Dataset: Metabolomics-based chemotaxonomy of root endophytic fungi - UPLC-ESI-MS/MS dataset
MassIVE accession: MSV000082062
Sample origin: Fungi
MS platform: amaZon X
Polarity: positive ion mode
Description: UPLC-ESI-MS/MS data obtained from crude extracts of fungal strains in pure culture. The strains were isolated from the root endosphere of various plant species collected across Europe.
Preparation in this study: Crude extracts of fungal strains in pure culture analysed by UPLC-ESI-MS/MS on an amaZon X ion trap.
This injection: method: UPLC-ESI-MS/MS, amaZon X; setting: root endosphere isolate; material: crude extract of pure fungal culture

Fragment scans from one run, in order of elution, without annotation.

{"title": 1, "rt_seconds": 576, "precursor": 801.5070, "ms2": [[799.4017,45],[785.2290,47],[784.4633,40],[783.3793,59],[783.1240,53],[782.3598,115],[773.0864,39],[767.2431,140],[766.3497,295],[765.4107,999],[764.7981,170],[764.4450,46],[764.1862,129],[760.7096,43],[755.3154,41],[741.4786,33],[738.2730,48],[720.3218,34],[710.1365,51],[677.3033,67],[612.3657,41],[597.1781,68],[561.9608,38],[534.2727,43],[503.0915,116],[474.2944,71],[458.9642,50],[438.9276,38],[428.1470,33],[394.9923,41],[378.9058,60],[324.9285,34],[308.0320,84],[307.0419,218],[284.9907,34],[282.7405,46]]}

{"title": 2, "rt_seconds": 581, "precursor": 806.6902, "ms2": [[790.5228,41],[789.3390,125],[788.4014,221],[787.4173,160],[782.9281,46],[777.3495,47],[769.5182,36],[759.9922,34],[759.4819,59],[736.5221,27],[735.4289,45],[731.6154,30],[720.3043,27],[689.2627,43],[679.2097,37],[637.3140,30],[598.2715,27],[589.9906,49],[564.4592,32],[550.3350,27],[523.1158,46],[507.2205,31],[507.0273,66],[506.2721,37],[498.2029,474],[497.2169,165],[496.1874,739],[480.4299,54],[480.2484,113],[480.0388,161],[479.1836,348],[478.2358,999],[477.7717,36],[397.8031,29],[396.0219,36],[235.9497,176]]}

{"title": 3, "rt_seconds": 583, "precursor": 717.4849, "ms2": [[701.5720,358],[701.0845,312],[699.4164,304],[698.3085,999],[685.4295,219],[684.0613,280],[680.0535,226],[677.4612,866],[672.3298,343],[655.3304,283],[635.2388,375],[634.2198,323],[633.6261,360],[630.4338,260],[602.3031,295],[577.3411,340],[557.2719,301],[547.2096,220],[545.1155,315],[538.3345,198],[492.0531,226],[480.0771,393],[470.7490,299],[458.0185,347],[439.9453,379],[439.1472,371],[436.9363,229],[433.0843,370],[428.0219,219],[419.0371,813],[413.1469,234],[397.0232,224],[330.8972,276],[309.0464,265],[303.8342,233],[217.1466,207]]}

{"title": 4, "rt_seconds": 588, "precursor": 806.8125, "ms2": [[789.4803,60],[789.0924,95],[778.1161,64],[772.3076,37],[761.3411,49],[743.1811,46],[730.0227,38],[724.1160,39],[723.0531,52],[713.3975,35],[692.5535,40],[667.2715,47],[665.8031,100],[627.3818,65],[623.1862,38],[622.2406,41],[607.9290,48],[575.1798,46],[568.5531,37],[561.1781,48],[528.0072,80],[526.9421,44],[525.2476,56],[525.0104,75],[498.1944,375],[497.2426,151],[496.1883,751],[483.0924,80],[480.1540,318],[479.1498,270],[478.1639,999],[415.4918,47],[393.1729,54],[334.9532,45],[331.0530,33],[236.0193,76]]}

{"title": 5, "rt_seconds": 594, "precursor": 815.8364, "ms2": [[797.4124,62],[772.5382,34],[743.2358,68],[734.1533,53],[733.0707,55],[731.4167,222],[730.3193,576],[729.3352,999],[715.2791,46],[690.2538,72],[689.2596,253],[628.8344,57],[596.1084,33],[595.1996,91],[568.1943,88],[567.1945,112],[553.1477,36],[552.1833,71],[551.1504,229],[523.1283,144],[507.0860,86],[479.0325,57],[464.0412,46],[463.0446,324],[434.9879,63],[419.0625,38],[418.8837,40],[374.9525,89],[359.0198,64],[355.0448,39],[330.9324,54],[321.2094,33],[315.0079,36],[286.9962,41],[271.0395,68],[258.9236,34]]}

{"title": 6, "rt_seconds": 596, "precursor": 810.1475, "ms2": [[794.3421,146],[793.3882,507],[792.5352,59],[791.8474,23],[791.3365,60],[780.5936,33],[775.5783,23],[775.4055,27],[774.4900,57],[762.0851,24],[749.4896,34],[727.3266,25],[691.2889,28],[668.2226,27],[573.2097,27],[513.0308,24],[500.3695,29],[499.1673,219],[498.2032,999],[497.3304,26],[497.0737,62],[496.2070,135],[481.2024,198],[480.9323,32],[480.2073,794],[479.1407,63],[478.1685,296],[477.1429,33],[469.1087,42],[391.2031,30],[335.0208,30],[308.9220,29],[291.0664,46],[236.9873,38],[236.0741,28],[235.9318,43]]}

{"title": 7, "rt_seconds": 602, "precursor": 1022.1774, "ms2": [[1005.5813,27],[1004.5059,55],[1003.4764,106],[1002.5850,29],[1002.2686,67],[994.4282,29],[993.3754,39],[986.4530,48],[985.5238,37],[984.5746,31],[974.1024,40],[962.2736,44],[935.6789,28],[911.4287,30],[897.2410,37],[863.2461,35],[794.3038,41],[782.0662,33],[756.1894,32],[717.2532,57],[711.3043,39],[689.2111,36],[605.0847,37],[599.1661,31],[566.2233,66],[533.1796,43],[531.0854,37],[526.2724,39],[524.3567,29],[523.2473,308],[522.2311,999],[436.1340,90],[435.1938,30],[435.0525,211],[432.9903,34],[419.1453,96]]}

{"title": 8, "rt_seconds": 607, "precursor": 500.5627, "ms2": [[485.2071,17],[484.1172,18],[483.2020,376],[482.2219,999],[481.2327,57],[237.0359,12],[235.9805,126],[200.0838,10]]}

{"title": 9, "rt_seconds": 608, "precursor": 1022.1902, "ms2": [[1020.6005,999],[1005.5379,406],[1004.8226,514],[1004.3370,334],[1003.5774,645],[1003.3294,612],[1002.4120,526],[986.3756,739],[985.3065,306],[975.9774,470],[940.9367,275],[939.0245,620],[902.4944,310],[891.5586,481],[876.7092,335],[845.6859,237],[825.4906,239],[820.4916,236],[779.3657,310],[753.1468,253],[737.3043,239],[725.4311,256],[700.3655,501],[683.9290,253],[672.3343,392],[671.1780,330],[670.3528,275],[662.3867,244],[564.9289,380],[548.0541,245],[531.0218,372],[523.2239,447],[522.1764,900],[499.1543,242],[435.0271,369],[377.3039,261]]}

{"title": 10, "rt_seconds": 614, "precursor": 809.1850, "ms2": [[789.2390,14],[773.3332,10],[500.2245,40],[499.2257,86],[498.2139,989],[497.2390,21],[496.2732,10],[482.2003,52],[481.2263,130],[480.1962,999],[478.1132,25],[436.2096,17],[235.9807,63]]}

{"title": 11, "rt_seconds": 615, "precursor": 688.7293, "ms2": [[673.3674,304],[672.3054,354],[672.0014,156],[671.2350,504],[670.6157,508],[670.3694,279],[669.2589,999],[656.3392,424],[656.0848,284],[652.9282,556],[652.4273,167],[651.2410,385],[635.3340,162],[607.9601,151],[607.1465,155],[606.2142,432],[605.9606,344],[584.0944,147],[571.1804,258],[566.2720,150],[519.0533,293],[496.3969,192],[489.1780,152],[478.9281,202],[450.8655,285],[439.0847,217],[432.9280,298],[408.9346,165],[406.9904,182],[402.8529,207],[360.8357,201],[309.9284,200],[309.1158,146],[298.0218,248],[271.0531,194],[239.0847,428]]}

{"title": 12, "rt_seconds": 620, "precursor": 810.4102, "ms2": [[793.4579,35],[792.6102,30],[791.4230,36],[791.1922,12],[790.6743,18],[790.4666,12],[774.4596,12],[771.3838,13],[764.7075,11],[762.6530,12],[729.4100,14],[729.1987,13],[728.3127,14],[726.3186,32],[710.1800,15],[692.4295,24],[659.4910,13],[643.3343,14],[597.1843,11],[501.2149,30],[500.2260,123],[499.2524,168],[498.2159,738],[496.2253,33],[483.2566,60],[482.2054,198],[481.1788,355],[480.1781,999],[479.2425,21],[437.1419,26],[436.1741,12],[398.9572,17],[308.8343,13],[237.9507,17],[237.1085,17],[236.0235,91]]}

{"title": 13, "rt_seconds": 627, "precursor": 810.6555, "ms2": [[794.3173,41],[793.5803,64],[792.5938,32],[792.3535,262],[791.3499,90],[740.4911,48],[737.4460,28],[731.3380,39],[729.3355,52],[717.3821,34],[689.3967,31],[608.2094,30],[592.2405,33],[585.2402,28],[583.9750,61],[547.2104,33],[531.8342,31],[531.0414,54],[501.5260,31],[501.0169,53],[500.2370,371],[499.1739,338],[498.2012,691],[484.4906,31],[483.1916,122],[482.5424,36],[482.2566,374],[481.1752,377],[480.2064,999],[464.9935,28],[449.9755,26],[436.2636,40],[391.9594,28],[346.9300,33],[337.0843,49],[236.0056,169]]}

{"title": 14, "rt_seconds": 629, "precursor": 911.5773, "ms2": [[909.5712,517],[894.5959,878],[893.6161,999],[892.4234,216],[879.2512,145],[876.5082,139],[876.1465,263],[875.3516,143],[874.3575,139],[867.7577,148],[867.5883,293],[865.2608,164],[851.5529,142],[850.4216,237],[849.4282,187],[847.3046,210],[829.3746,299],[828.4267,143],[812.2718,151],[783.5928,238],[736.9702,228],[701.2115,139],[659.2092,132],[653.4641,185],[631.4148,153],[630.2943,177],[616.2946,165],[579.2589,150],[505.0217,165],[498.9520,147],[498.0532,213],[486.1194,237],[483.2737,180],[468.1160,133],[466.9998,392],[453.0852,494]]}

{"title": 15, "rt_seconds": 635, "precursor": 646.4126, "ms2": [[629.3391,731],[628.2932,999],[627.4281,686],[615.3028,219],[610.1156,229],[609.4351,365],[605.3966,329],[603.3652,206],[601.8337,139],[599.1616,163],[587.2537,368],[585.1780,133],[570.6154,296],[531.0221,177],[528.0188,190],[519.9906,305],[502.3341,153],[497.0847,265],[490.9589,145],[490.0849,139],[403.9033,157],[378.1257,542],[377.1513,350],[375.2406,211],[363.0530,156],[347.9598,573],[318.0218,324],[314.9902,128],[310.8034,146],[303.1155,166],[299.9904,140],[297.0528,204],[264.9590,126],[236.8964,255],[234.8437,365],[206.9283,253]]}

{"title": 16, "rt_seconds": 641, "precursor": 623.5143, "ms2": [[606.4945,42],[606.2717,24],[604.2089,59],[590.3953,33],[588.3035,43],[586.1205,63],[545.3032,152],[541.8669,95],[540.8356,53],[539.2126,34],[515.0519,24],[507.2767,85],[482.9911,40],[478.1770,21],[444.9887,19],[434.0307,124],[425.3025,39],[408.9597,49],[384.1411,10],[376.4027,53],[376.1461,44],[370.9596,105],[353.9905,56],[347.9905,123],[328.0533,112],[326.8154,31],[324.0391,87],[323.8657,73],[322.9452,999],[312.8336,26],[300.0258,83],[284.0532,34],[282.9540,12],[274.8635,20],[239.8968,36],[190.0529,58]]}

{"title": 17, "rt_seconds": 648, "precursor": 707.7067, "ms2": [[691.2798,181],[690.9619,207],[690.7756,131],[690.3380,240],[688.2148,317],[673.3971,240],[671.1788,181],[670.4305,291],[664.6153,265],[663.3913,185],[660.3034,207],[655.1473,125],[648.3043,190],[647.5557,204],[647.3987,121],[643.2090,127],[633.3823,209],[626.2404,129],[624.1108,257],[620.3029,184],[612.2144,165],[583.3342,178],[577.3124,462],[545.1152,126],[527.0476,141],[526.1617,289],[525.1251,999],[451.1154,236],[428.1469,146],[423.9608,388],[415.1160,245],[407.0531,188],[397.1782,121],[333.9907,144],[297.9410,759],[270.1471,133]]}

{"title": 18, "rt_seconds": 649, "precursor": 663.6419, "ms2": [[647.2402,40],[646.2318,85],[645.1732,90],[643.5967,52],[629.2918,116],[614.2095,103],[608.5276,82],[607.2097,51],[602.3348,59],[597.9905,47],[584.3134,71],[582.5271,89],[581.1530,62],[579.1267,40],[560.2773,66],[549.1382,70],[544.2716,44],[539.1467,68],[538.1784,52],[524.3069,97],[517.2091,57],[508.9902,44],[502.2552,58],[491.8972,67],[486.0842,52],[482.0157,258],[481.0147,999],[437.1151,42],[410.0551,40],[407.8031,45],[392.2717,41],[377.1297,90],[371.0843,123],[309.9280,55],[252.9155,57],[209.0221,54]]}

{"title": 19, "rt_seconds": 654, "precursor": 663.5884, "ms2": [[646.1690,192],[645.2058,999],[644.4434,304],[627.1470,241],[607.2947,372],[582.0072,277],[580.9998,303],[565.1586,250],[564.5526,199],[557.4592,279],[552.1996,236],[551.2720,271],[551.0613,407],[549.1718,496],[544.9907,231],[534.3662,200],[533.0161,358],[523.2975,901],[502.3653,206],[496.0844,193],[495.1596,436],[487.2623,383],[481.0042,997],[479.9910,244],[449.0679,540],[446.1469,236],[422.8655,229],[399.9799,608],[393.0529,567],[381.0529,187],[337.0038,509],[335.9280,215],[291.1186,426],[286.2404,291],[263.9594,394],[238.0531,307]]}

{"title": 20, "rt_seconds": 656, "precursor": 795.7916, "ms2": [[786.3442,147],[779.6389,236],[779.3295,180],[777.3292,509],[776.0649,164],[764.3926,94],[762.3472,108],[758.2910,120],[753.2727,141],[748.2184,137],[715.3177,116],[715.0825,160],[714.3163,220],[713.9094,157],[713.2438,619],[712.1973,267],[711.3655,103],[597.0877,102],[540.1220,103],[539.1394,204],[501.0848,99],[499.2013,279],[498.1638,770],[495.0743,97],[487.2429,99],[485.9281,105],[481.0543,167],[480.1590,999],[466.9595,92],[449.1626,343],[429.2010,91],[335.8286,140],[283.0856,92],[278.9268,102],[276.9280,139],[254.9946,102]]}

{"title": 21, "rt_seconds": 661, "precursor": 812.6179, "ms2": [[795.5067,47],[795.3293,69],[795.1071,38],[794.4026,164],[793.4437,174],[793.1427,64],[776.4067,84],[775.5454,98],[729.3930,39],[725.3713,39],[712.4355,37],[701.4601,37],[676.2359,51],[673.1159,39],[635.2051,36],[563.2092,41],[533.0783,48],[501.2440,240],[500.2507,834],[498.0524,65],[497.2448,67],[497.0038,46],[487.0350,90],[485.0494,43],[484.3087,85],[483.2372,248],[482.1929,999],[480.1931,90],[454.0531,39],[453.1780,42],[449.1960,38],[417.9932,48],[402.8883,38],[393.9594,42],[370.7321,54],[236.0168,57]]}

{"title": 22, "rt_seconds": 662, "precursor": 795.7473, "ms2": [[793.5219,74],[779.4353,234],[778.4211,626],[777.3463,330],[776.6332,142],[776.3297,138],[751.3725,97],[750.2285,199],[749.2818,101],[748.2864,169],[732.3175,82],[715.2418,665],[714.6277,108],[714.2294,79],[713.1538,97],[705.3542,185],[704.1866,75],[696.2054,115],[692.3441,94],[674.2997,149],[541.2872,135],[539.1022,101],[518.1136,96],[500.3177,210],[499.2305,254],[498.2280,999],[482.2067,126],[481.0974,380],[480.1731,862],[473.1981,128],[441.9153,233],[429.1619,154],[425.0232,71],[393.7879,102],[370.9355,88],[334.9966,169]]}

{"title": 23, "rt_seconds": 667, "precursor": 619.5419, "ms2": [[540.2022,44],[539.2585,106],[515.2786,17],[501.1801,43],[500.2294,216],[499.2174,999],[455.0548,11],[308.9307,11],[282.9340,10],[264.9806,11]]}

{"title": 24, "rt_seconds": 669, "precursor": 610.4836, "ms2": [[594.1354,101],[593.4323,108],[592.9908,168],[592.0142,71],[591.1660,143],[574.3970,109],[564.0219,149],[563.2047,129],[561.9910,116],[553.1156,117],[546.1553,127],[541.1482,118],[529.1643,137],[525.0551,197],[473.1690,94],[470.0533,154],[451.2182,235],[437.9596,71],[437.1791,131],[432.7718,97],[430.2719,100],[420.0534,199],[384.2093,92],[378.0441,474],[333.0547,154],[332.7882,74],[331.9451,999],[329.7318,120],[327.7102,78],[316.0235,99],[310.2098,116],[293.9592,83],[283.8378,90],[276.9784,228],[257.8345,92],[210.8969,131]]}

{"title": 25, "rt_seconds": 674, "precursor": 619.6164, "ms2": [[602.3795,22],[601.2401,11],[600.2847,30],[590.2102,13],[579.1490,20],[559.9861,16],[549.3666,15],[547.1780,15],[540.3005,19],[539.3314,30],[539.2139,123],[538.8779,17],[537.0839,13],[536.4927,18],[536.0844,12],[516.0113,11],[515.2885,33],[501.2058,27],[500.2372,181],[499.2155,999],[495.0214,11],[459.9903,19],[455.2834,17],[454.9922,39],[450.1154,14],[445.0530,29],[425.2410,11],[395.1783,26],[382.0530,11],[332.0394,18],[305.0529,19],[283.9360,18],[264.8365,42],[253.0529,16],[207.0521,17]]}

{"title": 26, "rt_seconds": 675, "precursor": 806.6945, "ms2": [[791.3823,22],[790.4626,70],[789.4688,45],[788.3393,26],[787.4268,50],[787.1031,30],[786.2719,25],[765.8039,23],[727.2709,36],[726.4051,37],[725.3341,43],[723.0921,28],[708.5510,28],[690.1786,26],[647.2675,84],[646.2350,279],[645.2000,999],[613.2737,159],[592.2780,31],[591.2506,64],[552.1304,30],[551.3143,27],[547.1730,28],[546.0765,91],[545.0947,256],[499.2373,25],[498.2581,42],[485.1826,24],[480.2532,63],[414.8348,25],[401.9415,48],[396.9280,22],[385.0030,174],[383.9724,659],[332.9696,30],[265.8912,56]]}

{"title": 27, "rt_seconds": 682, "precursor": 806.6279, "ms2": [[790.3378,89],[789.5090,216],[788.7137,97],[788.3307,309],[787.4890,235],[786.9033,114],[771.4277,182],[752.3870,282],[745.5116,112],[744.3668,144],[731.3035,89],[728.3022,113],[725.3653,240],[723.3433,221],[665.4905,104],[647.4935,91],[646.2731,225],[645.1829,999],[592.3357,100],[573.4254,97],[553.1780,104],[545.2538,113],[523.0358,88],[498.0568,196],[497.0753,197],[480.1975,887],[478.9283,100],[465.0371,111],[436.0529,95],[433.1019,91],[408.9287,89],[397.8970,89],[393.2385,99],[386.0842,131],[384.8556,106],[383.9878,299]]}

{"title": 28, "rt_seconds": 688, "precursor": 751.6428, "ms2": [[738.4298,78],[733.3568,78],[732.4152,165],[732.0859,87],[719.4280,78],[714.2730,78],[711.2128,102],[707.4430,71],[690.2982,88],[669.2025,71],[669.0684,164],[668.4905,58],[668.0581,76],[662.3038,57],[661.2570,112],[632.4554,199],[632.2255,224],[631.3295,999],[624.2835,69],[613.2402,61],[583.2747,79],[572.2514,113],[527.1782,62],[482.0862,77],[473.2559,207],[473.0049,86],[472.0706,76],[467.2137,57],[453.8346,139],[443.0426,65],[421.1903,144],[420.1469,129],[414.0844,96],[333.9593,66],[331.8971,75],[302.0193,129]]}

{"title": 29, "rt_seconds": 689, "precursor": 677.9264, "ms2": [[661.4558,385],[660.2369,382],[659.3561,806],[658.2805,999],[616.1600,331],[613.1809,360],[605.5546,347],[598.0880,979],[597.1770,454],[596.9742,464],[596.3282,394],[595.1686,366],[579.2141,333],[563.1498,791],[539.1166,280],[535.3966,514],[534.3527,328],[451.2179,343],[445.9292,373],[444.8089,460],[426.0650,286],[395.0102,295],[375.1685,266],[366.9593,266],[336.0391,580],[335.0531,568],[329.1868,316],[328.9246,476],[328.7433,836],[316.9903,355],[313.9908,267],[309.6794,382],[303.9897,320],[269.8967,286],[267.8433,288],[208.1132,278]]}

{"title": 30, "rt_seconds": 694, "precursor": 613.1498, "ms2": [[597.1966,80],[596.9335,41],[596.4625,47],[595.3306,157],[594.2109,43],[571.8660,33],[567.3654,29],[565.4590,27],[554.3036,36],[548.0285,74],[533.1295,251],[532.3179,29],[531.9933,669],[531.1509,999],[530.5844,45],[516.7089,31],[512.9907,33],[464.1449,27],[411.9041,34],[410.9406,66],[397.9342,71],[397.0004,95],[374.8029,28],[370.8342,41],[355.9905,50],[337.0402,39],[327.0527,34],[318.1157,62],[308.8070,53],[307.7719,100],[306.9518,79],[304.0532,62],[235.0294,92],[220.8967,53],[219.8032,61],[200.9595,93]]}
